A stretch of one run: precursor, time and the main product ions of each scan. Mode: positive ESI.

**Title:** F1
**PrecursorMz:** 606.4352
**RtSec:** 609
Peak, m/z, Abund
1, 216.1403, 50
2, 258.1497, 69
3, 262.1412, 41
4, 276.1583, 289
5, 277.1629, 74
6, 304.1542, 148
7, 322.1635, 1000
8, 323.1663, 191
9, 388.2832, 61
10, 434.2904, 277
11, 435.2928, 69
12, 546.4144, 143
13, 547.4199, 49
14, 606.4332, 154

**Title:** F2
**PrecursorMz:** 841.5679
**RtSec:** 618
Peak, m/z, Abund
1, 309.1622, 35
2, 321.1622, 41
3, 350.2025, 22
4, 420.2806, 342
5, 421.2878, 1000
6, 422.2910, 279
7, 423.2954, 38

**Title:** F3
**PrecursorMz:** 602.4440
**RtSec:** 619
Peak, m/z, Abund
1, 273.1703, 12
2, 345.2940, 14
3, 376.1782, 16
4, 378.1945, 19
5, 379.1948, 12
6, 433.2970, 16
7, 488.3047, 51
8, 490.3203, 149
9, 491.3227, 72
10, 492.3182, 10
11, 519.2676, 13
12, 545.3907, 14
13, 600.4302, 136
14, 602.4436, 1000

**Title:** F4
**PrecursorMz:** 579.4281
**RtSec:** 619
Peak, m/z, Abund
1, 216.1043, 52
2, 264.1245, 116
3, 319.1804, 59
4, 353.2332, 59
5, 381.2624, 67
6, 391.2862, 87
7, 409.2962, 252
8, 410.3008, 98
9, 419.3224, 49
10, 437.3300, 117
11, 438.3379, 55
12, 466.2711, 88
13, 577.4047, 71
14, 579.4268, 1000

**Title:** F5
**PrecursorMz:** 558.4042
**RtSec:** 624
Peak, m/z, Abund
1, 149.1169, 17
2, 260.1667, 25
3, 274.1807, 48
4, 275.1788, 21
5, 297.1606, 53
6, 298.1659, 32
7, 299.1763, 14
8, 320.1703, 19
9, 429.3066, 24
10, 430.2512, 27
11, 431.2575, 31
12, 519.2637, 23
13, 556.3904, 44
14, 558.4058, 1000

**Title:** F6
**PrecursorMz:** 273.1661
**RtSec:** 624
Peak, m/z, Abund
1, 92.0585, 117
2, 133.1023, 100
3, 144.9949, 142
4, 146.0584, 111
5, 150.0974, 100
6, 159.0724, 369
7, 172.0748, 283
8, 175.0625, 754
9, 185.0782, 100
10, 187.0957, 126
11, 188.0709, 294
12, 199.0580, 108
13, 232.0591, 369
14, 273.1669, 1000

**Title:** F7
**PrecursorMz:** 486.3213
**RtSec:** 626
Peak, m/z, Abund
1, 120.0805, 187
2, 121.0878, 65
3, 146.0349, 344
4, 164.0440, 70
5, 244.1384, 88
6, 246.1606, 111
7, 250.1197, 83
8, 255.1238, 99
9, 263.1567, 49
10, 267.1223, 690
11, 268.1261, 266
12, 365.2308, 124
13, 367.2477, 61
14, 486.3214, 1000

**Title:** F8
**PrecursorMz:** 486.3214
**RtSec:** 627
Peak, m/z, Abund
1, 120.0804, 268
2, 121.0869, 125
3, 122.0985, 69
4, 146.0340, 242
5, 164.0472, 60
6, 244.1416, 69
7, 246.1603, 92
8, 249.1137, 81
9, 250.0976, 54
10, 250.1187, 57
11, 267.1228, 600
12, 268.1259, 220
13, 365.2314, 55
14, 486.3225, 1000

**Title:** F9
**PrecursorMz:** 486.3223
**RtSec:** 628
Peak, m/z, Abund
1, 105.0709, 79
2, 120.0807, 265
3, 121.0888, 94
4, 146.0343, 360
5, 148.0513, 103
6, 164.0452, 100
7, 244.1433, 50
8, 246.1595, 51
9, 249.1133, 109
10, 250.1183, 72
11, 267.1229, 833
12, 268.1259, 102
13, 365.2354, 81
14, 486.3220, 1000

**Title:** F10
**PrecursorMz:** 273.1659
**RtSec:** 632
Peak, m/z, Abund
1, 127.0743, 55
2, 146.0562, 93
3, 147.0657, 74
4, 159.0658, 263
5, 172.0738, 229
6, 173.0797, 57
7, 174.0550, 64
8, 175.0610, 308
9, 176.0637, 93
10, 186.0527, 104
11, 186.0813, 65
12, 188.0668, 117
13, 271.1466, 53
14, 273.1657, 1000

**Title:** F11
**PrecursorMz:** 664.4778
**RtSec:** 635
Peak, m/z, Abund
1, 234.1343, 55
2, 249.1437, 44
3, 278.1401, 52
4, 318.1885, 45
5, 381.2089, 46
6, 390.2618, 72
7, 420.2377, 49
8, 510.3398, 43
9, 551.3392, 53
10, 552.3547, 327
11, 553.3586, 82
12, 562.4036, 56
13, 662.4927, 215
14, 664.4809, 1000

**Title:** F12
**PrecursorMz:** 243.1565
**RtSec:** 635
Peak, m/z, Abund
1, 123.0126, 128
2, 126.0550, 154
3, 159.0668, 1000
4, 159.0934, 167
5, 160.0758, 180
6, 164.0379, 128
7, 172.0750, 197
8, 173.0822, 167
9, 184.0746, 138
10, 185.0863, 141
11, 200.0604, 433
12, 201.0585, 128
13, 215.0791, 157
14, 243.1554, 456

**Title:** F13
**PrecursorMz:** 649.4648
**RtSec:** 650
Peak, m/z, Abund
1, 213.0753, 153
2, 214.0776, 51
3, 245.1180, 46
4, 286.1419, 86
5, 304.1556, 38
6, 477.3155, 63
7, 526.9017, 38
8, 535.3226, 77
9, 537.3412, 109
10, 538.3358, 37
11, 589.4428, 67
12, 590.4427, 37
13, 647.4498, 184
14, 649.4642, 1000

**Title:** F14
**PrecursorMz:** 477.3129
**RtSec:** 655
Peak, m/z, Abund
1, 212.0704, 819
2, 224.0703, 625
3, 225.0720, 265
4, 235.0608, 236
5, 240.0658, 535
6, 252.0661, 792
7, 263.0802, 254
8, 267.0748, 636
9, 322.1802, 1000
10, 338.1760, 716
11, 349.1578, 287
12, 361.1946, 278
13, 379.2040, 264
14, 477.3153, 725

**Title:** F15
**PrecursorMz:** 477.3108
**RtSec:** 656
Peak, m/z, Abund
1, 212.0712, 182
2, 224.0693, 382
3, 239.0808, 201
4, 240.0657, 349
5, 250.0727, 194
6, 252.0650, 1000
7, 263.0811, 319
8, 267.0757, 537
9, 322.1793, 480
10, 338.1752, 485
11, 339.1776, 208
12, 365.1877, 204
13, 379.2022, 222
14, 477.3093, 756

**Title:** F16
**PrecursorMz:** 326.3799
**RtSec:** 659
Peak, m/z, Abund
1, 71.0876, 28
2, 100.1172, 23
3, 146.0282, 20
4, 157.0941, 29
5, 184.2073, 19
6, 186.2221, 117
7, 187.2250, 37
8, 203.8208, 27
9, 229.0720, 25
10, 326.3798, 1000

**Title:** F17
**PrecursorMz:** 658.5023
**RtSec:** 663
Peak, m/z, Abund
1, 124.0882, 16
2, 209.0858, 22
3, 225.0726, 22
4, 226.0766, 18
5, 247.1986, 17
6, 260.1635, 49
7, 434.2615, 42
8, 495.2660, 16
9, 546.3802, 102
10, 547.3824, 104
11, 548.3823, 17
12, 550.3517, 16
13, 656.4961, 26
14, 658.5016, 1000

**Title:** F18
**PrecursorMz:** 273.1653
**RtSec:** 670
Peak, m/z, Abund
1, 147.0689, 72
2, 149.0688, 66
3, 159.0666, 411
4, 159.1162, 55
5, 160.0746, 111
6, 161.0823, 127
7, 162.0589, 58
8, 172.0738, 118
9, 175.0631, 433
10, 176.0610, 62
11, 186.0546, 135
12, 186.0849, 54
13, 232.0613, 315
14, 273.1650, 1000

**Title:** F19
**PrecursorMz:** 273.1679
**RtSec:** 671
Peak, m/z, Abund
1, 91.0541, 72
2, 130.0724, 102
3, 159.0674, 463
4, 162.0551, 85
5, 172.0742, 156
6, 174.0915, 60
7, 175.0615, 293
8, 176.0626, 52
9, 186.0583, 102
10, 189.0784, 50
11, 191.0902, 60
12, 216.0962, 59
13, 232.0602, 328
14, 273.1679, 1000

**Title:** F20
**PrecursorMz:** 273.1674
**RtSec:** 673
Peak, m/z, Abund
1, 95.0860, 91
2, 95.9384, 67
3, 147.0676, 53
4, 157.0503, 95
5, 159.0696, 261
6, 169.0888, 56
7, 172.0761, 112
8, 175.0623, 411
9, 176.0702, 64
10, 186.0575, 64
11, 232.0620, 296
12, 233.0607, 77
13, 256.1338, 99
14, 273.1664, 1000

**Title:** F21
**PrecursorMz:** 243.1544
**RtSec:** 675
Peak, m/z, Abund
1, 157.0838, 86
2, 159.0681, 1000
3, 160.0688, 102
4, 160.0828, 157
5, 168.0825, 98
6, 184.0753, 182
7, 199.1043, 100
8, 200.0541, 195
9, 243.1572, 380

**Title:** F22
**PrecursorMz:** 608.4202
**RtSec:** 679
Peak, m/z, Abund
1, 123.0414, 56
2, 232.0614, 46
3, 313.9153, 55
4, 525.8945, 317
5, 526.8992, 156
6, 527.8907, 112
7, 529.8865, 146
8, 543.9047, 67
9, 544.9008, 44
10, 547.9023, 46
11, 561.9184, 53
12, 563.9270, 53
13, 606.4287, 66
14, 608.4190, 1000

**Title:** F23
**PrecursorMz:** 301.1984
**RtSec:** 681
Peak, m/z, Abund
1, 130.0327, 49
2, 142.9367, 49
3, 157.0859, 45
4, 172.0761, 61
5, 175.0669, 42
6, 179.1461, 49
7, 184.1000, 46
8, 186.0549, 78
9, 195.1024, 40
10, 214.0867, 70
11, 215.0902, 48
12, 240.2194, 48
13, 283.2784, 42
14, 301.1975, 1000

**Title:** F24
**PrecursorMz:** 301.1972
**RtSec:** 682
Peak, m/z, Abund
1, 107.0881, 94
2, 117.0704, 59
3, 146.0604, 99
4, 157.0800, 62
5, 159.0725, 89
6, 162.0436, 59
7, 174.0665, 88
8, 175.0633, 99
9, 186.0596, 52
10, 188.0689, 59
11, 198.0890, 60
12, 228.1037, 98
13, 241.2354, 60
14, 301.2001, 1000

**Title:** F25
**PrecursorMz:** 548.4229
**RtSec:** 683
Peak, m/z, Abund
1, 104.9985, 61
2, 248.0387, 90
3, 364.2039, 90
4, 416.2353, 97
5, 416.2672, 65
6, 419.2799, 91
7, 434.2890, 110
8, 435.2929, 153
9, 448.2937, 85
10, 449.3041, 107
11, 477.3355, 131
12, 531.4209, 63
13, 546.4116, 153
14, 548.4216, 1000

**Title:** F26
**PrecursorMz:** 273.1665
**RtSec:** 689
Peak, m/z, Abund
1, 93.0568, 82
2, 146.0607, 109
3, 148.0907, 73
4, 159.0671, 242
5, 160.0754, 62
6, 165.1034, 74
7, 172.0752, 94
8, 175.0619, 232
9, 176.0633, 80
10, 188.0689, 138
11, 232.0619, 402
12, 240.0897, 61
13, 255.1727, 64
14, 273.1669, 1000

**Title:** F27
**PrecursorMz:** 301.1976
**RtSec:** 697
Peak, m/z, Abund
1, 85.1019, 53
2, 135.1133, 52
3, 154.0672, 68
4, 175.0599, 45
5, 186.0525, 69
6, 189.0754, 46
7, 200.1320, 43
8, 212.2292, 56
9, 217.1029, 43
10, 240.2354, 66
11, 256.1541, 46
12, 257.1602, 46
13, 284.2908, 51
14, 301.1979, 1000

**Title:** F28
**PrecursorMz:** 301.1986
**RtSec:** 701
Peak, m/z, Abund
1, 117.0719, 49
2, 130.0634, 44
3, 165.0897, 54
4, 172.0759, 44
5, 187.1113, 53
6, 197.1173, 56
7, 199.0618, 72
8, 210.0817, 49
9, 221.1472, 50
10, 228.1761, 55
11, 240.2290, 64
12, 255.1529, 47
13, 259.1218, 49
14, 301.1985, 1000

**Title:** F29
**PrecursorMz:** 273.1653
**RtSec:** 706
Peak, m/z, Abund
1, 68.0138, 65
2, 134.0608, 68
3, 144.0485, 55
4, 145.9919, 56
5, 159.0673, 248
6, 172.0750, 384
7, 175.0597, 145
8, 186.0553, 118
9, 189.1055, 49
10, 197.1293, 84
11, 200.0804, 51
12, 230.1434, 59
13, 232.0588, 156
14, 273.1657, 1000

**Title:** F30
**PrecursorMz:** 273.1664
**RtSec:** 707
Peak, m/z, Abund
1, 110.0732, 61
2, 159.0678, 123
3, 160.0729, 57
4, 172.0744, 82
5, 174.0532, 75
6, 175.0602, 116
7, 188.0677, 74
8, 189.0750, 82
9, 200.0696, 95
10, 217.1120, 55
11, 228.1161, 67
12, 232.0614, 195
13, 273.1661, 1000

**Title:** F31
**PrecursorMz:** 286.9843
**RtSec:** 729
Peak, m/z, Abund
1, 147.0666, 184
2, 158.0573, 149
3, 159.0683, 160
4, 162.9960, 156
5, 174.0560, 223
6, 175.0614, 1000
7, 186.0542, 599
8, 187.0586, 156
9, 188.0705, 549
10, 189.0772, 163
11, 203.0641, 220
12, 210.0804, 433
13, 258.1806, 167
14, 285.3368, 170

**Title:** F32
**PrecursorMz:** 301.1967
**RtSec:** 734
Peak, m/z, Abund
1, 117.0687, 117
2, 120.0821, 54
3, 133.0606, 45
4, 188.0678, 54
5, 214.0819, 42
6, 214.1322, 58
7, 255.1561, 80
8, 301.1970, 1000

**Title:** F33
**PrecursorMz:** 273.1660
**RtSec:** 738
Peak, m/z, Abund
1, 107.9660, 45
2, 144.9977, 113
3, 147.0675, 106
4, 159.0731, 70
5, 160.0703, 90
6, 183.0988, 55
7, 202.0854, 50
8, 212.2085, 47
9, 232.0600, 301
10, 234.0558, 57
11, 271.1887, 46
12, 273.1649, 1000

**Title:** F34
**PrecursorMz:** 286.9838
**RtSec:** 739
Peak, m/z, Abund
1, 100.0743, 160
2, 159.0704, 114
3, 162.0533, 279
4, 163.0603, 114
5, 174.0527, 184
6, 175.0619, 1000
7, 176.0622, 231
8, 184.0737, 126
9, 186.0531, 789
10, 188.0691, 328
11, 198.0901, 282
12, 201.0763, 114
13, 210.0773, 563
14, 285.2043, 121

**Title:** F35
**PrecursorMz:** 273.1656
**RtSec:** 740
Peak, m/z, Abund
1, 78.0454, 58
2, 115.0568, 45
3, 144.9930, 54
4, 159.0674, 214
5, 202.0878, 53
6, 204.1044, 44
7, 232.0612, 207
8, 256.1966, 46
9, 273.1654, 1000

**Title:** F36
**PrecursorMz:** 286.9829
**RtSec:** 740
Peak, m/z, Abund
1, 143.0737, 194
2, 144.0998, 240
3, 147.0722, 281
4, 174.0564, 631
5, 175.0628, 1000
6, 176.0674, 207
7, 186.0557, 793
8, 188.0719, 659
9, 195.0926, 189
10, 202.0852, 539
11, 210.0791, 226
12, 215.0800, 230
13, 285.2970, 217
14, 285.3583, 212

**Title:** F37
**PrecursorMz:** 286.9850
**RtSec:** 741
Peak, m/z, Abund
1, 147.0687, 199
2, 158.0604, 129
3, 159.0654, 231
4, 162.0536, 124
5, 171.0947, 124
6, 175.0613, 1000
7, 176.0676, 137
8, 186.0556, 409
9, 186.0943, 132
10, 188.0685, 215
11, 189.0785, 215
12, 202.0862, 180
13, 210.0787, 567
14, 214.0851, 196

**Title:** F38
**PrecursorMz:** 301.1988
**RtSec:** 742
Peak, m/z, Abund
1, 95.0877, 63
2, 104.0699, 42
3, 159.0674, 46
4, 159.1172, 49
5, 161.1229, 43
6, 175.0601, 51
7, 185.0739, 44
8, 186.0558, 61
9, 196.0932, 44
10, 242.2857, 44
11, 299.2156, 89
12, 301.2004, 1000

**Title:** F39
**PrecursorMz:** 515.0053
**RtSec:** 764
Peak, m/z, Abund
1, 104.9921, 527
2, 186.9938, 1000
3, 187.9973, 43
4, 268.9967, 420
5, 270.0012, 33

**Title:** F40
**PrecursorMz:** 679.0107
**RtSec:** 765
Peak, m/z, Abund
1, 104.9919, 105
2, 186.9939, 516
3, 188.0002, 34
4, 268.9965, 1000
5, 270.0013, 71
6, 351.0005, 79
7, 433.0050, 99
8, 515.0036, 22

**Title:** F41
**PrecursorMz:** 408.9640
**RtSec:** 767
Peak, m/z, Abund
1, 80.9491, 136
2, 82.9449, 57
3, 104.9933, 1000
4, 140.0706, 45
5, 162.0517, 333
6, 162.9526, 105
7, 163.0321, 53
8, 164.0293, 135
9, 164.9945, 38
10, 186.9965, 675
11, 187.0342, 45
12, 188.0007, 54
13, 244.9547, 179
14, 269.0008, 81

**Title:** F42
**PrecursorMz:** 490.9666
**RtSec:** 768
Peak, m/z, Abund
1, 80.9500, 103
2, 104.9928, 759
3, 162.0499, 205
4, 162.9539, 51
5, 164.0312, 86
6, 164.9496, 39
7, 176.0666, 49
8, 184.8895, 60
9, 186.9959, 1000
10, 188.0001, 39
11, 244.9564, 347
12, 246.9525, 120
13, 269.0015, 208
14, 363.1718, 43

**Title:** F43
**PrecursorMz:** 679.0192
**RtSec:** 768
Peak, m/z, Abund
1, 104.9934, 75
2, 186.9961, 460
3, 187.9986, 30
4, 228.9875, 22
5, 268.9999, 1000
6, 270.0049, 103
7, 351.0063, 47
8, 433.0083, 108
9, 434.0088, 31

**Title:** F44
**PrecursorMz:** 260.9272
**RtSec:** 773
Peak, m/z, Abund
1, 130.0625, 56
2, 144.0804, 25
3, 146.0604, 101
4, 147.0674, 109
5, 160.0719, 29
6, 162.0558, 38
7, 172.0746, 27
8, 175.0624, 1000
9, 176.0655, 92
10, 186.0540, 26
11, 188.0732, 142
12, 189.0793, 73
13, 190.0856, 47
14, 215.0839, 54

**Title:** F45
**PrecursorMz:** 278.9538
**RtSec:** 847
Peak, m/z, Abund
1, 98.9753, 1000
2, 116.9867, 197
3, 136.9211, 156
4, 140.9645, 121
5, 149.0276, 93
6, 158.0105, 77
7, 158.9948, 122
8, 159.9698, 141
9, 176.9895, 252
10, 177.9572, 76
11, 178.9995, 109
12, 194.9966, 108
13, 249.8768, 77
14, 268.8740, 109

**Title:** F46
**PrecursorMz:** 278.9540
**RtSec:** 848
Peak, m/z, Abund
1, 98.9761, 1000
2, 105.0328, 162
3, 113.9844, 63
4, 115.9644, 69
5, 116.9899, 189
6, 117.9615, 74
7, 151.0209, 66
8, 152.0003, 84
9, 158.9989, 193
10, 160.9749, 94
11, 176.9892, 170
12, 178.9848, 138
13, 179.0849, 69
14, 191.0822, 149

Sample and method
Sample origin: Pseudomonas aeruginosa
Instrument: impact
Strain: PAO1
Time: 72 h
Medium: SCFM3 artificial sputum medium
Setting: static 24-well plate, 37 C
Porcine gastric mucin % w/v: 0.5
Title: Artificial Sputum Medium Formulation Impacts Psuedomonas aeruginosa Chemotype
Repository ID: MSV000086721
